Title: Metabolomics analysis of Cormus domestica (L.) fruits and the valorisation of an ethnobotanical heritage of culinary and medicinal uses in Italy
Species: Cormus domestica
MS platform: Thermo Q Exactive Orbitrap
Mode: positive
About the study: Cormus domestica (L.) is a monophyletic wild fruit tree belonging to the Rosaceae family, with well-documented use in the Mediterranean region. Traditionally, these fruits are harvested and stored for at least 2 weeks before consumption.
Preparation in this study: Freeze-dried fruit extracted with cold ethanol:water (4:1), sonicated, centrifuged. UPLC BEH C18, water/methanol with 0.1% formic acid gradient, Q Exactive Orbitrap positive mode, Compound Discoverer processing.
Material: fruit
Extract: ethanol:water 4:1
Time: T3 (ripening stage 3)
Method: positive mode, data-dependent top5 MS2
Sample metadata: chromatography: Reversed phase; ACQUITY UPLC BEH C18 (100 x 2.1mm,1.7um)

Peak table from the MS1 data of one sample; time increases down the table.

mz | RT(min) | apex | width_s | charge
545.1991 | 5.78 | 2.2e6 | 3 | -
697.5222 | 5.78 | 2.1e6 | 3 | 1
173.1171 | 5.78 | 1.7e6 | 5 | -
197.0781 | 5.78 | 1.3e6 | 11 | -
143.0337 | 5.78 | 1.3e6 | 13 | -
221.1167 | 5.78 | 1.0e6 | 4 | -
342.2639 | 5.78 | 8.3e5 | 6 | -
255.0992 | 5.78 | 7.6e5 | 4 | -
297.1676 | 5.78 | 6.1e5 | 15 | -
177.0910 | 5.78 | 5.4e5 | 3 | -
218.1749 | 5.78 | 5.0e5 | 3 | -
379.2324 | 5.80 | 9.3e5 | 3 | -
241.1044 | 5.80 | 8.0e5 | 4 | -
431.1675 | 5.80 | 6.8e5 | 6 | -
627.2410 | 5.80 | 6.6e5 | 3 | -
234.1699 | 5.80 | 6.0e5 | 5 | -
343.1363 | 5.80 | 5.4e5 | 5 | -
215.0700 | 5.80 | 5.3e5 | 6 | -
163.0752 | 5.81 | 4.7e6 | 4 | -
153.1272 | 5.81 | 3.7e6 | 5 | -
131.0490 | 5.81 | 3.1e6 | 3 | -
517.2254 | 5.81 | 2.7e6 | 5 | 1
401.2145 | 5.81 | 2.6e6 | 4 | 1
397.1255 | 5.81 | 2.3e6 | 3 | -
323.1464 | 5.81 | 2.2e6 | 6 | -
350.2176 | 5.81 | 1.4e6 | 4 | -
512.2699 | 5.81 | 1.3e6 | 4 | -
203.0700 | 5.81 | 9.8e5 | 3 | -
318.1910 | 5.81 | 9.6e5 | 4 | -
371.1468 | 5.81 | 6.6e5 | 4 | -
346.2222 | 5.81 | 5.9e5 | 4 | -
233.1146 | 5.82 | 1.9e6 | 6 | -
256.1905 | 5.82 | 8.5e5 | 6 | -
130.9651 | 5.82 | 6.2e5 | 60 | -
417.1178 | 5.84 | 1.9e6 | 4 | -
211.1329 | 5.84 | 1.7e6 | 8 | -
267.1566 | 5.84 | 1.3e6 | 4 | -
167.1041 | 5.84 | 1.2e6 | 3 | -
276.1805 | 5.84 | 1.1e6 | 4 | -
251.1851 | 5.84 | 1.0e6 | 10 | -
243.1226 | 5.84 | 7.5e5 | 5 | -
228.1593 | 5.84 | 7.2e5 | 6 | -
409.1831 | 5.84 | 4.9e5 | 6 | -
253.1045 | 5.85 | 4.8e6 | 4 | -
273.1671 | 5.85 | 4.2e6 | 9 | 1
237.1459 | 5.85 | 1.3e6 | 4 | -
107.0702 | 5.85 | 1.2e6 | 10 | -
321.1308 | 5.85 | 1.1e6 | 8 | -
309.1672 | 5.85 | 8.5e5 | 5 | -
248.1491 | 5.85 | 7.6e5 | 4 | -
163.1327 | 5.86 | 6.4e6 | 7 | 1
313.1620 | 5.86 | 6.1e6 | 3 | 1
281.1722 | 5.86 | 3.0e6 | 4 | -
173.9848 | 5.86 | 2.7e6 | 17 | -
208.1905 | 5.86 | 1.0e6 | 8 | -
341.1933 | 5.86 | 8.1e5 | 5 | -
353.1932 | 5.86 | 7.3e5 | 3 | -
259.1904 | 5.86 | 6.2e5 | 3 | -
299.1832 | 5.86 | 6.0e5 | 4 | -
380.2517 | 5.86 | 5.6e5 | 6 | -
449.1067 | 5.88 | 3.0e6 | 4 | -
471.0895 | 5.88 | 2.8e6 | 3 | -
216.1593 | 5.88 | 2.6e6 | 4 | -
177.0545 | 5.88 | 1.3e6 | 4 | -
337.7001 | 5.88 | 1.3e6 | 3 | -
131.0338 | 5.88 | 8.1e5 | 3 | -
180.1592 | 5.88 | 6.8e5 | 7 | -
294.7087 | 5.89 | 3.1e6 | 3 | -
611.4853 | 5.90 | 4.9e6 | 4 | 1
583.4541 | 5.90 | 3.2e6 | 3 | 1
310.6769 | 5.90 | 2.2e6 | 3 | -
314.6739 | 5.90 | 2.1e6 | 3 | -
604.3831 | 5.90 | 1.9e6 | 3 | 1
311.6771 | 5.90 | 1.1e6 | 3 | -
294.7018 | 5.90 | 9.4e5 | 3 | -
316.1747 | 5.90 | 6.5e5 | 6 | -
289.0706 | 5.92 | 1.5e6 | 3 | -
332.2583 | 5.92 | 1.4e6 | 3 | -
162.9915 | 5.92 | 1.2e6 | 7 | -
207.0987 | 5.92 | 1.0e6 | 10 | -
318.1910 | 5.92 | 9.5e5 | 3 | -
396.3093 | 5.92 | 8.9e5 | 3 | -
225.1482 | 5.92 | 7.9e5 | 4 | -
219.1015 | 5.92 | 6.2e5 | 3 | -
247.1303 | 5.92 | 5.5e5 | 3 | -
295.1516 | 5.93 | 6.4e6 | 4 | 1
275.0913 | 5.93 | 5.9e6 | 4 | 1
126.9814 | 5.93 | 2.0e6 | 146 | -
461.8565 | 5.93 | 1.4e6 | 3 | 2
318.2274 | 5.93 | 1.3e6 | 4 | -
153.0337 | 5.93 | 1.2e6 | 204 | -
277.1410 | 5.93 | 1.2e6 | 6 | -
182.0234 | 5.93 | 5.5e5 | 136 | -
239.1252 | 5.94 | 6.4e6 | 4 | 1
321.1308 | 5.94 | 4.9e6 | 4 | -
257.1357 | 5.94 | 3.0e6 | 6 | 1
459.1260 | 5.94 | 2.7e6 | 3 | -
289.1645 | 5.94 | 2.6e6 | 4 | -
473.1992 | 5.94 | 1.9e6 | 4 | -
299.1478 | 5.94 | 1.8e6 | 4 | -
225.1094 | 5.94 | 1.2e6 | 4 | -
191.1039 | 5.94 | 1.1e6 | 8 | -
472.8477 | 5.94 | 1.1e6 | 3 | -
149.0960 | 5.94 | 1.0e6 | 5 | -
262.2013 | 5.94 | 9.8e5 | 3 | -
135.0803 | 5.94 | 8.5e5 | 6 | -
627.2410 | 5.94 | 6.8e5 | 5 | -
353.1933 | 5.94 | 6.7e5 | 3 | -
172.2058 | 5.96 | 6.0e6 | 5 | 1
107.0854 | 5.96 | 4.2e6 | 32 | 1
169.1222 | 5.96 | 3.8e6 | 11 | -
151.1116 | 5.96 | 3.8e6 | 11 | 1
183.0780 | 5.96 | 1.6e6 | 6 | -
307.1515 | 5.96 | 9.3e5 | 6 | -
487.2147 | 5.96 | 8.1e5 | 3 | -
205.0605 | 5.96 | 7.9e5 | 5 | -
111.1167 | 5.97 | 2.2e6 | 4 | -
129.1272 | 5.97 | 2.2e6 | 3 | -
309.1672 | 5.97 | 1.7e6 | 5 | -
161.0960 | 5.97 | 1.6e6 | 6 | -
297.1308 | 5.97 | 1.5e6 | 5 | -
309.1906 | 5.97 | 9.2e5 | 3 | -
261.1096 | 5.97 | 8.9e5 | 3 | -
352.2329 | 5.97 | 8.2e5 | 4 | -
147.1378 | 5.97 | 7.7e5 | 3 | -
284.1855 | 5.97 | 6.4e5 | 4 | -
201.0884 | 5.97 | 5.4e5 | 5 | -
246.2063 | 5.97 | 5.4e5 | 8 | -
281.1722 | 5.98 | 1.9e6 | 5 | -
463.2147 | 5.98 | 1.1e6 | 3 | -
179.1068 | 5.98 | 9.9e5 | 32 | -
223.1691 | 5.98 | 6.2e5 | 6 | -
143.0337 | 6.00 | 1.2e6 | 8 | -
242.2840 | 6.01 | 2.9e6 | 4 | 1
353.1569 | 6.01 | 2.7e6 | 4 | -
193.1310 | 6.01 | 2.0e6 | 4 | -
595.1655 | 6.01 | 1.8e6 | 4 | -
617.1475 | 6.01 | 1.7e6 | 3 | -
359.7132 | 6.01 | 1.1e6 | 3 | -
235.1415 | 6.01 | 9.1e5 | 3 | -
362.1910 | 6.01 | 7.9e5 | 3 | -
149.0232 | 6.01 | 7.7e5 | 10 | -
189.0372 | 6.01 | 6.2e5 | 11 | -
181.0709 | 6.01 | 6.2e5 | 14 | -
276.2168 | 6.01 | 5.8e5 | 6 | -
323.1464 | 6.02 | 3.2e6 | 4 | 1
213.1595 | 6.02 | 2.9e6 | 4 | -
275.0493 | 6.02 | 1.1e6 | 4 | -
489.2306 | 6.02 | 8.7e5 | 5 | -
346.2222 | 6.02 | 8.0e5 | 6 | -
195.0868 | 6.02 | 7.6e5 | 16 | -
395.2038 | 6.02 | 7.3e5 | 8 | -
449.1076 | 6.02 | 6.5e5 | 4 | -
415.1937 | 6.02 | 5.7e5 | 9 | -
340.2594 | 6.04 | 4.5e6 | 3 | 2
317.0654 | 6.04 | 4.2e6 | 7 | 1
397.1832 | 6.04 | 2.5e6 | 4 | 1
351.2503 | 6.04 | 2.1e6 | 3 | -
481.1678 | 6.04 | 1.5e6 | 3 | -
441.1730 | 6.04 | 7.6e5 | 4 | -
345.1883 | 6.04 | 6.1e5 | 10 | -
427.7885 | 6.05 | 2.1e6 | 3 | 2
810.6060 | 6.05 | 1.4e6 | 3 | 1
832.5877 | 6.05 | 1.2e6 | 3 | -
345.1518 | 6.05 | 9.5e5 | 4 | -
153.1272 | 6.08 | 4.1e6 | 4 | -
227.1276 | 6.08 | 2.9e6 | 4 | -
355.1725 | 6.08 | 2.8e6 | 4 | -
429.1730 | 6.08 | 1.1e6 | 4 | -
348.2566 | 6.08 | 7.3e5 | 3 | -
350.2171 | 6.08 | 5.8e5 | 4 | -
129.1272 | 6.09 | 6.5e6 | 4 | -
260.1855 | 6.09 | 6.2e6 | 4 | -
311.1464 | 6.09 | 3.7e6 | 4 | 1
326.2172 | 6.09 | 3.1e6 | 4 | -
147.1378 | 6.09 | 2.8e6 | 3 | -
309.1906 | 6.09 | 2.7e6 | 4 | -
393.1426 | 6.09 | 2.2e6 | 4 | -
347.1464 | 6.09 | 1.6e6 | 4 | -
397.2194 | 6.09 | 1.5e6 | 4 | -
353.1932 | 6.09 | 1.5e6 | 4 | -
343.1727 | 6.09 | 1.2e6 | 6 | -
233.1146 | 6.09 | 8.3e5 | 5 | -
334.2223 | 6.09 | 8.0e5 | 6 | -
213.1847 | 6.09 | 6.5e5 | 3 | -
306.1910 | 6.09 | 6.0e5 | 3 | -
177.0883 | 6.11 | 3.8e6 | 4 | -
115.0753 | 6.11 | 3.6e6 | 5 | -
281.1722 | 6.11 | 2.6e6 | 4 | -
97.0647 | 6.11 | 2.5e6 | 4 | -
218.2113 | 6.11 | 1.8e6 | 3 | -
332.0650 | 6.11 | 1.5e6 | 6 | 2
553.2616 | 6.11 | 1.1e6 | 3 | -
352.2327 | 6.11 | 6.3e5 | 6 | -
165.0912 | 6.11 | 5.1e5 | 27 | -
487.1939 | 6.12 | 2.8e6 | 3 | -
399.1987 | 6.12 | 2.5e6 | 6 | 1
381.1881 | 6.12 | 2.0e6 | 8 | 1
137.0960 | 6.12 | 2.0e6 | 6 | -
115.0389 | 6.12 | 1.8e6 | 33 | -
481.1588 | 6.12 | 1.5e6 | 4 | -
143.0337 | 6.12 | 1.2e6 | 10 | -
403.1937 | 6.12 | 1.0e6 | 13 | -
295.1023 | 6.12 | 8.3e5 | 3 | -
334.2739 | 6.12 | 6.8e5 | 10 | -
443.2250 | 6.12 | 5.8e5 | 12 | -
276.1805 | 6.13 | 2.3e6 | 4 | -
401.2145 | 6.13 | 2.1e6 | 6 | 1
248.1491 | 6.13 | 1.4e6 | 4 | -
197.1173 | 6.13 | 8.7e5 | 6 | -
369.1883 | 6.15 | 1.4e6 | 11 | -
162.9915 | 6.15 | 1.3e6 | 21 | -
137.1324 | 6.15 | 1.1e6 | 6 | -
193.1196 | 6.15 | 1.1e6 | 3 | -
134.9963 | 6.16 | 5.2e6 | 16 | -
357.1882 | 6.16 | 3.0e6 | 5 | 1
529.3896 | 6.16 | 1.4e6 | 3 | 2
518.3987 | 6.16 | 1.2e6 | 3 | -
385.1832 | 6.16 | 8.8e5 | 20 | -
452.8512 | 6.16 | 8.0e5 | 4 | -
263.0890 | 6.16 | 5.4e5 | 3 | -
311.1829 | 6.17 | 8.1e5 | 9 | -
376.2325 | 6.17 | 5.5e5 | 6 | -
453.2091 | 6.17 | 5.0e5 | 12 | -
129.0909 | 6.19 | 2.8e6 | 5 | -
325.1620 | 6.19 | 2.7e6 | 11 | 1
351.1776 | 6.19 | 7.2e5 | 23 | -
355.1361 | 6.19 | 5.4e5 | 3 | -
439.2300 | 6.19 | 5.2e5 | 9 | -
258.2063 | 6.20 | 3.7e6 | 4 | 1
403.2300 | 6.20 | 3.2e6 | 3 | -
267.1202 | 6.20 | 2.5e6 | 6 | -
251.1252 | 6.20 | 2.3e6 | 10 | 1
381.2481 | 6.20 | 1.4e6 | 3 | -
387.1988 | 6.20 | 1.3e6 | 5 | -
140.0681 | 6.20 | 1.2e6 | 21 | -
397.2194 | 6.20 | 1.0e6 | 4 | -
201.1847 | 6.20 | 7.9e5 | 3 | -
329.1933 | 6.20 | 7.8e5 | 6 | -
393.1881 | 6.20 | 7.3e5 | 5 | -
205.0832 | 6.20 | 6.1e5 | 6 | -
195.1379 | 6.21 | 6.0e6 | 4 | 1
311.1464 | 6.21 | 5.6e6 | 5 | 1
257.1357 | 6.21 | 5.3e6 | 4 | -
213.1484 | 6.21 | 3.7e6 | 4 | 1
253.1408 | 6.21 | 3.3e6 | 8 | 1
230.1749 | 6.21 | 2.8e6 | 4 | 1
235.1537 | 6.21 | 1.4e6 | 4 | -
493.1338 | 6.21 | 1.3e6 | 4 | -
145.0858 | 6.21 | 1.1e6 | 4 | -
252.1804 | 6.21 | 1.0e6 | 4 | -
280.2118 | 6.21 | 9.6e5 | 4 | -
515.1158 | 6.21 | 6.8e5 | 3 | -
231.1589 | 6.21 | 5.2e5 | 5 | -
211.0938 | 6.23 | 5.9e6 | 7 | 1
323.1464 | 6.23 | 2.5e6 | 5 | -
217.1432 | 6.23 | 1.7e6 | 5 | -
279.1567 | 6.23 | 1.5e6 | 11 | -
334.2222 | 6.23 | 1.2e6 | 6 | -
283.1878 | 6.23 | 1.1e6 | 4 | -
318.1909 | 6.23 | 8.8e5 | 4 | -
269.1359 | 6.23 | 8.8e5 | 7 | -
189.1120 | 6.23 | 7.5e5 | 4 | -
306.1910 | 6.23 | 7.5e5 | 4 | -
206.1385 | 6.23 | 6.1e5 | 5 | -
320.2066 | 6.23 | 6.1e5 | 12 | -
285.1308 | 6.23 | 5.3e5 | 5 | -
441.3432 | 6.24 | 4.2e6 | 4 | 1
90.9765 | 6.24 | 1.1e6 | 43 | -
349.1258 | 6.24 | 9.8e5 | 3 | -
203.1276 | 6.24 | 9.5e5 | 5 | -
295.1879 | 6.24 | 8.5e5 | 4 | -
287.1464 | 6.26 | 4.6e6 | 3 | 1
229.1407 | 6.26 | 1.9e6 | 5 | -
115.0389 | 6.26 | 1.3e6 | 31 | -
207.1589 | 6.26 | 7.9e5 | 5 | -
282.1910 | 6.26 | 7.3e5 | 3 | -
251.0888 | 6.26 | 5.7e5 | 3 | -
217.0469 | 6.26 | 5.3e5 | 4 | -
169.0858 | 6.27 | 3.4e6 | 5 | -
249.1095 | 6.27 | 3.0e6 | 4 | -
167.1065 | 6.27 | 2.3e6 | 9 | -
227.1278 | 6.27 | 2.0e6 | 8 | -
337.1620 | 6.27 | 1.4e6 | 5 | -
163.0388 | 6.27 | 6.9e5 | 6 | -
407.7922 | 6.28 | 4.7e6 | 3 | -
135.1166 | 6.28 | 2.7e6 | 4 | -
350.2171 | 6.28 | 2.3e6 | 4 | -
487.2147 | 6.28 | 2.2e6 | 3 | -
417.1729 | 6.28 | 1.5e6 | 3 | -
171.1377 | 6.28 | 1.4e6 | 5 | -
356.2540 | 6.28 | 1.1e6 | 3 | -
333.1907 | 6.28 | 8.2e5 | 3 | -
395.1911 | 6.28 | 7.9e5 | 3 | -
130.1225 | 6.28 | 5.8e5 | 6 | -
306.2426 | 6.30 | 4.2e6 | 3 | 1
199.1328 | 6.30 | 5.7e5 | 10 | -
217.1797 | 6.30 | 5.3e5 | 6 | -
350.2691 | 6.31 | 7.5e5 | 5 | -
241.1044 | 6.31 | 7.1e5 | 4 | -
368.2191 | 6.32 | 6.4e6 | 4 | 2
696.5379 | 6.32 | 5.9e6 | 4 | 1
75.5003 | 6.32 | 5.2e6 | 2 | -
77.9427 | 6.32 | 4.9e6 | 4 | -
373.2138 | 6.32 | 4.0e6 | 4 | 2
717.4671 | 6.32 | 4.0e6 | 4 | 1
77.9414 | 6.32 | 3.8e6 | 4 | -
366.7139 | 6.32 | 3.1e6 | 4 | -
724.5694 | 6.32 | 3.0e6 | 6 | 1
370.7163 | 6.32 | 2.8e6 | 3 | -
698.4850 | 6.32 | 2.7e6 | 3 | -
85.0636 | 6.32 | 2.6e6 | 3 | -
369.2162 | 6.32 | 1.8e6 | 4 | -
382.7283 | 6.32 | 1.7e6 | 4 | 2
769.4805 | 6.32 | 1.5e6 | 4 | 1
763.4632 | 6.32 | 1.3e6 | 3 | -
352.2390 | 6.32 | 1.2e6 | 3 | -
375.2412 | 6.32 | 9.9e5 | 4 | -
85.1890 | 6.32 | 8.1e5 | 3 | -
405.2094 | 6.32 | 7.1e5 | 4 | -
366.2219 | 6.32 | 6.0e5 | 4 | -
235.0939 | 6.33 | 4.8e6 | 4 | -
213.1120 | 6.33 | 4.1e6 | 3 | 1
159.1167 | 6.33 | 3.3e6 | 6 | 1
75.4989 | 6.33 | 2.6e6 | 3 | -
230.1386 | 6.33 | 2.4e6 | 3 | -
396.2348 | 6.33 | 2.3e6 | 5 | 2
393.2262 | 6.33 | 1.8e6 | 4 | 2
370.2289 | 6.33 | 9.5e5 | 4 | -
75.6104 | 6.33 | 8.9e5 | 3 | -
305.1360 | 6.33 | 6.3e5 | 21 | -
430.2283 | 6.33 | 5.3e5 | 4 | -
325.2272 | 6.35 | 4.7e6 | 3 | 1
177.1272 | 6.35 | 2.7e6 | 7 | 1
191.1429 | 6.35 | 2.5e6 | 12 | -
217.1197 | 6.35 | 2.1e6 | 6 | -
332.2584 | 6.35 | 1.6e6 | 4 | -
167.1067 | 6.35 | 1.3e6 | 18 | -
78.0528 | 6.35 | 1.0e6 | 4 | -
134.9963 | 6.36 | 5.2e6 | 5 | -
143.0337 | 6.36 | 1.2e6 | 14 | -
306.1911 | 6.36 | 8.6e5 | 4 | -
223.1691 | 6.36 | 5.6e5 | 5 | -
441.1730 | 6.38 | 3.8e6 | 4 | -
436.2176 | 6.38 | 3.0e6 | 3 | -
281.1723 | 6.38 | 2.0e6 | 4 | -
288.1806 | 6.38 | 5.5e5 | 7 | -
133.0646 | 6.38 | 5.4e5 | 6 | -
211.1329 | 6.39 | 1.8e6 | 4 | -
233.1146 | 6.39 | 1.3e6 | 5 | -
383.1685 | 6.39 | 8.5e5 | 6 | -
318.2275 | 6.39 | 7.9e5 | 4 | -
192.1746 | 6.39 | 5.5e5 | 4 | -
325.1621 | 6.40 | 1.4e6 | 15 | 1
337.1620 | 6.40 | 1.3e6 | 6 | -
162.9915 | 6.40 | 1.2e6 | 9 | -
397.1830 | 6.40 | 1.0e6 | 13 | -
353.1568 | 6.40 | 5.5e5 | 17 | -
244.2270 | 6.42 | 1.0e6 | 9 | -
209.1145 | 6.43 | 4.1e6 | 4 | -
209.0781 | 6.43 | 2.1e6 | 7 | -
281.1359 | 6.43 | 2.1e6 | 5 | -
487.2148 | 6.43 | 1.1e6 | 7 | 1
155.1428 | 6.43 | 7.4e5 | 3 | -
219.0264 | 6.43 | 5.9e5 | 14 | -
276.1804 | 6.43 | 5.2e5 | 7 | -
265.0230 | 6.44 | 2.0e6 | 16 | -
369.1882 | 6.44 | 1.8e6 | 13 | 1
329.2432 | 6.44 | 1.3e6 | 3 | -
207.0988 | 6.44 | 1.2e6 | 14 | -
433.2042 | 6.44 | 9.4e5 | 3 | -
185.1175 | 6.44 | 5.7e5 | 6 | -
278.2113 | 6.44 | 5.4e5 | 3 | -
293.1358 | 6.46 | 3.5e6 | 7 | 1
339.1413 | 6.46 | 2.4e6 | 5 | 1
143.0336 | 6.46 | 1.1e6 | 6 | -
334.1859 | 6.46 | 7.3e5 | 7 | -
183.1380 | 6.46 | 5.6e5 | 11 | -
518.8906 | 6.47 | 6.4e6 | 4 | 2
529.8816 | 6.47 | 5.4e6 | 4 | 2
323.1464 | 6.47 | 3.0e6 | 5 | 1
211.0938 | 6.47 | 2.7e6 | 6 | -
540.8725 | 6.47 | 2.6e6 | 4 | 2
203.1276 | 6.47 | 9.7e5 | 5 | -
249.1459 | 6.47 | 9.2e5 | 5 | -
367.1725 | 6.47 | 8.6e5 | 15 | -
339.1780 | 6.47 | 5.0e5 | 18 | -
464.3344 | 6.48 | 5.8e6 | 4 | 2
399.1988 | 6.48 | 4.8e6 | 4 | 1
215.1640 | 6.48 | 2.0e6 | 4 | -
441.1730 | 6.48 | 1.7e6 | 4 | -
181.1222 | 6.48 | 1.6e6 | 5 | -
385.1831 | 6.48 | 1.3e6 | 14 | -
609.2303 | 6.48 | 9.7e5 | 3 | -
287.1019 | 6.48 | 8.6e5 | 5 | -
288.9895 | 6.48 | 7.9e5 | 217 | -
291.1566 | 6.48 | 7.5e5 | 10 | -
215.1278 | 6.48 | 7.1e5 | 5 | -
189.1120 | 6.48 | 6.9e5 | 5 | -
179.1429 | 6.48 | 6.2e5 | 7 | -
